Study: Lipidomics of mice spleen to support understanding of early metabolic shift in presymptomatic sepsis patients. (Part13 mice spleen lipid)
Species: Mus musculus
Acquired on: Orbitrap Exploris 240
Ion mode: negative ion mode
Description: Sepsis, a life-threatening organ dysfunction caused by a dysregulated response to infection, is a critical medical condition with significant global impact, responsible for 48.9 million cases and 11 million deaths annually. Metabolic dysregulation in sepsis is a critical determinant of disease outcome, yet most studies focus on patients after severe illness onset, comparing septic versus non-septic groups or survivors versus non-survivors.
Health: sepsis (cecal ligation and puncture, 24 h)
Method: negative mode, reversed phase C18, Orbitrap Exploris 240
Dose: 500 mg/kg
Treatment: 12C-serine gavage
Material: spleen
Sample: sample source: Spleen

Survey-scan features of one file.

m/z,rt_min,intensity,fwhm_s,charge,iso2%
978.507,7.34,1.2e5,9,-,-
889.251,7.35,1.5e5,6,-,-
911.571,7.36,4.0e5,8,1,18
967.174,7.36,1.4e5,9,1,76
685.481,7.36,1.4e5,13,-,-
1092.494,7.37,1.6e5,12,1,19
493.242,7.38,5.2e5,48,-,-
721.501,7.38,1.7e5,9,1,-
210.950,7.40,9.6e5,79,-,-
256.955,7.40,7.8e5,79,-,-
346.018,7.40,2.3e5,35,-,-
252.997,7.41,1.6e5,43,-,-
720.497,7.42,3.6e5,8,-,-
231.918,7.42,1.2e5,11,-,-
299.002,7.43,4.5e5,12,-,-
261.892,7.43,2.1e5,7,-,-
263.889,7.43,1.3e5,8,-,-
221.842,7.44,4.6e5,11,-,-
502.138,7.44,2.6e5,10,1,67
229.874,7.44,2.4e5,53,-,-
215.868,7.45,3.9e5,9,-,-
207.837,7.45,2.9e5,8,-,-
205.840,7.45,2.8e5,9,-,-
217.865,7.45,2.1e5,9,-,-
494.106,7.45,2.1e5,8,-,-
255.822,7.45,1.9e5,9,-,-
257.819,7.45,1.4e5,8,-,-
271.921,7.45,1.4e5,13,-,-
372.901,7.47,1.2e5,9,-,-
920.562,7.48,6.6e5,11,1,-
492.109,7.48,2.3e5,8,-,-
858.188,7.48,1.5e5,9,-,-
815.505,7.48,1.3e5,6,-,-
749.580,7.49,1.0e6,7,1,12
892.172,7.49,5.1e5,7,-,-
842.547,7.49,2.4e5,10,-,-
983.088,7.49,2.4e5,7,1,-
655.088,7.49,1.9e5,6,-,-
1050.521,7.49,1.8e5,12,-,-
958.055,7.49,1.6e5,7,-,-
861.549,7.50,1.0e6,7,1,18
859.185,7.50,6.5e5,8,1,-
203.074,7.50,3.6e5,8,-,-
952.051,7.50,3.4e5,7,1,96
968.086,7.50,3.4e5,5,1,72
856.511,7.50,3.3e5,10,1,-
786.528,7.50,3.0e5,12,-,-
930.112,7.50,2.8e5,6,-,-
960.053,7.50,2.5e5,3,1,-
673.097,7.50,2.3e5,7,-,-
982.087,7.50,2.2e5,6,-,-
794.139,7.50,1.6e5,5,-,-
988.549,7.50,1.6e5,12,-,-
963.474,7.50,1.4e5,7,-,-
946.157,7.50,1.4e5,4,-,-
986.470,7.50,1.4e5,7,-,-
203.087,7.51,6.8e5,12,-,-
982.534,7.51,3.4e5,11,1,-
964.079,7.51,3.3e5,8,1,-
963.081,7.51,2.9e5,8,-,-
880.152,7.51,2.5e5,7,-,-
882.153,7.51,1.5e5,5,-,-
894.159,7.53,7.1e5,9,1,-
654.088,7.53,3.3e5,7,-,-
918.481,7.53,2.4e5,9,-,-
805.104,7.53,1.7e5,7,-,-
1009.144,7.53,1.6e5,4,-,-
936.538,7.53,1.3e5,12,-,-
1008.148,7.53,1.3e5,8,-,-
580.495,7.54,7.6e5,7,1,-
671.099,7.54,5.0e5,7,1,-
861.184,7.54,4.7e5,8,1,39
744.227,7.54,4.4e5,7,1,-
744.210,7.54,3.7e5,3,1,-
853.135,7.54,3.6e5,7,1,99
734.534,7.54,3.4e5,8,1,36
918.205,7.54,2.3e5,7,1,46
772.529,7.54,2.2e5,7,-,-
570.466,7.54,2.2e5,8,-,-
597.485,7.54,1.8e5,7,-,-
804.106,7.54,1.5e5,8,-,-
811.127,7.54,1.4e5,9,-,-
878.513,7.54,1.3e5,10,-,-
811.482,7.54,1.3e5,8,-,-
832.511,7.55,6.0e5,10,1,-
894.482,7.55,5.2e5,8,1,20
962.082,7.55,4.4e5,7,-,-
900.498,7.55,2.3e5,8,1,-
962.470,7.55,2.1e5,8,-,-
881.153,7.55,2.0e5,5,-,-
521.083,7.55,1.6e5,5,-,-
657.067,7.55,1.6e5,6,-,-
787.531,7.55,1.4e5,12,-,-
857.126,7.55,1.3e5,15,-,-
848.485,7.55,1.3e5,8,-,-
926.502,7.55,1.2e5,13,-,-
893.157,7.56,9.0e5,8,-,-
653.086,7.56,5.8e5,7,-,-
931.153,7.56,5.2e5,8,1,-
953.122,7.56,5.0e5,10,1,95
744.051,7.56,3.5e5,7,1,-
648.481,7.56,3.2e5,7,-,-
956.122,7.56,3.2e5,5,1,-
656.068,7.56,2.0e5,7,-,-
201.071,7.56,1.8e5,9,-,-
811.581,7.56,1.5e5,5,-,-
567.087,7.56,1.4e5,7,-,-
864.165,7.56,1.3e5,6,1,-
655.068,7.57,2.8e5,5,-,-
761.552,7.57,1.5e5,8,-,-
742.538,7.58,1.6e5,8,-,-
814.540,7.58,1.5e5,8,-,-
879.121,7.59,2.2e5,5,-,-
968.175,7.59,1.6e5,7,-,-
878.123,7.59,1.5e5,6,-,-
685.151,7.60,4.6e5,8,1,44
834.565,7.60,1.9e5,7,-,-
877.120,7.60,1.7e5,5,-,-
792.531,7.61,8.6e5,10,1,-
916.540,7.61,2.3e5,12,-,-
494.245,7.61,2.0e5,25,-,-
1016.478,7.61,1.5e5,8,-,-
994.491,7.61,1.5e5,9,-,-
600.098,7.61,1.5e5,8,-,-
923.497,7.61,1.3e5,7,-,-
743.543,7.61,1.2e5,4,-,-
757.191,7.62,7.5e5,7,1,51
854.522,7.62,3.8e5,10,1,-
967.174,7.62,1.7e5,8,-,-
445.084,7.63,4.9e5,7,-,-
641.106,7.63,3.6e5,6,1,36
1062.477,7.63,3.2e5,10,1,-
886.520,7.63,2.9e5,10,1,-
1068.493,7.63,2.6e5,10,-,-
933.521,7.64,6.6e5,10,1,9
1000.505,7.64,6.4e5,10,1,20
505.051,7.64,5.7e5,7,1,39
938.534,7.64,5.2e5,12,1,17
860.518,7.64,3.1e5,10,-,-
1007.536,7.64,1.9e5,8,1,-
954.507,7.64,1.8e5,5,-,-
1130.463,7.64,1.6e5,10,-,-
948.491,7.64,1.5e5,6,-,-
824.183,7.64,1.3e5,8,-,-
593.122,7.66,8.9e5,10,1,-
829.193,7.66,7.1e5,7,1,65
819.550,7.66,3.4e5,11,1,18
794.530,7.66,3.1e5,10,-,-
847.085,7.66,2.1e5,6,1,79
858.525,7.66,2.0e5,10,-,-
917.542,7.66,1.4e5,8,-,-
920.496,7.66,1.3e5,8,1,-
820.187,7.67,9.7e5,7,1,60
952.095,7.67,4.7e5,7,1,60
993.488,7.67,2.0e5,11,-,-
446.085,7.67,1.7e5,8,-,-
828.196,7.67,1.6e5,7,-,-
990.481,7.67,1.4e5,9,1,-
1069.496,7.67,1.3e5,9,-,-
884.053,7.68,7.3e5,7,1,52
882.055,7.68,5.3e5,7,1,-
900.120,7.68,4.7e5,4,1,-
916.165,7.68,2.9e5,5,1,42
890.089,7.68,2.4e5,5,1,-
942.067,7.68,2.1e5,7,1,81
928.505,7.68,1.4e5,8,1,-
1061.474,7.68,1.4e5,8,-,-
956.091,7.68,1.3e5,3,-,-
861.520,7.69,1.2e5,7,-,-
688.492,7.71,4.9e5,9,1,13
219.845,7.75,7.0e5,18,-,-
229.921,7.75,2.0e5,18,-,-
207.837,7.76,3.1e5,18,-,-
261.892,7.76,2.1e5,18,-,-
257.819,7.76,1.7e5,15,-,-
255.822,7.76,1.7e5,16,-,-
205.840,7.78,3.0e5,18,-,-
708.497,7.78,1.3e5,9,1,-
722.513,7.78,1.3e5,9,-,-
221.842,7.79,5.1e5,17,-,-
761.581,7.79,1.4e5,8,1,-
862.092,7.80,6.5e5,9,1,89
852.063,7.80,4.7e5,7,1,106
897.188,7.82,1.6e5,10,-,-
872.119,7.83,3.1e5,8,1,45
939.160,7.83,2.2e5,9,1,75
929.132,7.83,1.7e5,9,1,-
896.189,7.83,1.5e5,9,-,-
948.182,7.84,5.6e5,10,1,51
1007.149,7.84,2.8e5,20,1,78
870.479,7.84,2.8e5,8,1,-
818.546,7.84,2.4e5,11,-,-
494.106,7.84,2.0e5,16,-,-
815.175,7.84,2.0e5,7,1,-
898.189,7.84,1.7e5,9,-,-
938.467,7.84,1.5e5,10,-,-
922.075,7.84,1.4e5,9,-,-
878.591,7.85,1.1e6,9,1,18
869.165,7.85,8.4e5,8,1,94
521.082,7.85,6.3e5,7,1,33
